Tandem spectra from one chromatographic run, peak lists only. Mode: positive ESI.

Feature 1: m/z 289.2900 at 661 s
strong (>30%): 106.106
medium (5-30%): 88.100 107.082 270.313 271.323

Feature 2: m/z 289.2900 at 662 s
strong (>30%): 106.122 270.317
medium (5-30%): 88.094 107.105 271.332
weak (<5%): 102.103

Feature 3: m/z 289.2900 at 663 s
strong (>30%): 88.120 106.130
medium (5-30%): 102.132 107.112

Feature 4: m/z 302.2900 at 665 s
strong (>30%): 132.097 201.182 202.151 285.276
medium (5-30%): 104.083 131.114 173.153 183.164 207.183 228.205 246.276
weak (<5%): 150.086 155.191

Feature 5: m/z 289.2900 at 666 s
strong (>30%): 106.141
medium (5-30%): 102.132 107.127

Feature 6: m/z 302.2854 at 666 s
strong (>30%): 132.123 201.177 202.164 285.265
medium (5-30%): 104.097 131.136 173.166 183.176 228.266 246.278
weak (<5%): 103.121 158.193 220.204

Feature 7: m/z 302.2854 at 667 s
strong (>30%): 132.076 201.135 202.129 285.255
medium (5-30%): 103.077 104.072 131.106 150.120 158.163 173.124 176.128 183.155 228.203 246.229

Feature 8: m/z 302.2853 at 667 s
strong (>30%): 132.095 201.135 202.114 285.203
medium (5-30%): 103.058 104.065 131.095 150.108 158.152 173.140 176.154 183.090 220.168 228.215 246.264
weak (<5%): 141.154 155.095

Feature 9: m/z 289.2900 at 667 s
strong (>30%): 88.112 106.127
medium (5-30%): 107.132
weak (<5%): 89.111

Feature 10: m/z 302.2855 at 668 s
strong (>30%): 132.117 201.192 202.184 285.275
medium (5-30%): 103.138 104.144 131.122 150.122 155.163 158.166 173.207 176.217 183.195 228.252

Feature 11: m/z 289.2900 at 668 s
strong (>30%): 106.145
medium (5-30%): 107.124 271.327

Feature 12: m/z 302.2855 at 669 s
strong (>30%): 132.112 201.180 202.165 285.305
medium (5-30%): 103.084 104.124 131.131 150.131 158.156 173.175 176.164 183.150 228.251 246.307
weak (<5%): 90.115

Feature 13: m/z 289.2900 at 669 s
strong (>30%): 106.125 270.337
medium (5-30%): 88.103 102.123 244.297 271.325
weak (<5%): 107.102

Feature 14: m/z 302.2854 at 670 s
strong (>30%): 132.122 201.150 202.150 285.298
medium (5-30%): 103.115 104.105 131.118 150.119 155.122 158.151 159.154 173.157 176.176 183.147 228.252 246.243
weak (<5%): 90.077

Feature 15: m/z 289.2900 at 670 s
strong (>30%): 106.120 271.340
medium (5-30%): 107.113

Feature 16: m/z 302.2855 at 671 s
strong (>30%): 132.112 201.160 202.147
medium (5-30%): 103.102 104.090 131.136 150.131 158.150 173.164 176.164 183.167 228.279 246.235 284.341 285.265
weak (<5%): 155.104

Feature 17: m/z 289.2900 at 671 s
strong (>30%): 107.145
weak (<5%): 257.168

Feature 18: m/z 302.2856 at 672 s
strong (>30%): 132.125 201.206 202.169
medium (5-30%): 103.134 131.140 150.138 158.199 173.174 176.164 183.171 228.277 246.312 285.289
weak (<5%): 90.113 115.130 141.175 219.195

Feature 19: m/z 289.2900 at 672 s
strong (>30%): 106.127 271.319
medium (5-30%): 107.126

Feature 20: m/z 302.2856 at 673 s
strong (>30%): 132.109 201.146 202.146
medium (5-30%): 103.063 104.065 131.125 150.107 155.129 158.145 173.141 176.128 183.146 228.203 246.257 285.251
weak (<5%): 115.109

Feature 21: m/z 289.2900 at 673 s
strong (>30%): 88.117 106.143 271.327
medium (5-30%): 107.128

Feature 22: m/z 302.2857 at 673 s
strong (>30%): 132.130 201.164 202.171
medium (5-30%): 104.118 131.156 150.134 155.133 158.193 173.164 176.193 183.172 228.256 246.278 285.279
weak (<5%): 141.145

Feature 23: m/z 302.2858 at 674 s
strong (>30%): 104.126 132.096 201.154 202.154
medium (5-30%): 103.121 131.120 150.111 155.106 158.170 173.149 176.159 183.167 220.240 228.266 246.275 284.314 285.255
weak (<5%): 159.106

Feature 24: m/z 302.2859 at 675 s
strong (>30%): 132.114 201.163 202.139
medium (5-30%): 103.110 104.094 131.125 150.112 155.137 158.178 173.122 176.165 183.155 228.257 246.258 285.286
weak (<5%): 220.214

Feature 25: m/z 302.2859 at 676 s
strong (>30%): 104.113 132.103 201.166 202.164
medium (5-30%): 103.102 131.134 150.132 155.128 158.167 173.190 176.187 183.186 228.256 246.279 285.277
weak (<5%): 90.090 115.085

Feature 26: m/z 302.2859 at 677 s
strong (>30%): 104.082 132.105 201.135 202.140
medium (5-30%): 103.049 131.138 150.104 155.140 158.134 173.136 176.165 183.125 228.203 246.239 285.259
weak (<5%): 141.128 220.279

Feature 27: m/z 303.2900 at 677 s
strong (>30%): 132.140 201.157 202.147
medium (5-30%): 133.120 150.146 158.163 173.182 176.169 183.160 228.260 246.290
weak (<5%): 159.174 184.167 203.169

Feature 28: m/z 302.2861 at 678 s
strong (>30%): 104.119 132.124 201.165 202.156
medium (5-30%): 103.107 131.123 150.129 158.159 173.124 176.193 183.156 228.275 285.284
weak (<5%): 90.086 141.185 155.147 159.153 220.228

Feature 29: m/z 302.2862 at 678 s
strong (>30%): 104.066 132.091 201.144 202.138
medium (5-30%): 103.082 131.096 150.115 158.113 173.205 176.156 183.145 228.198 246.236
weak (<5%): 90.084 284.348

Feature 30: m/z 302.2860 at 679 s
strong (>30%): 104.104 132.097 201.176 202.166
medium (5-30%): 103.118 131.105 150.097 158.164 173.160 176.171 183.179 228.244 246.262
weak (<5%): 90.073 155.145

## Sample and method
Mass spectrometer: LTQ Orbitrap Velos (Thermo Scientific)
Sample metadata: run type: pooled QC
Data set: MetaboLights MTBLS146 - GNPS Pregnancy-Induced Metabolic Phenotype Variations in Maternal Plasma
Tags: Homo sapiens
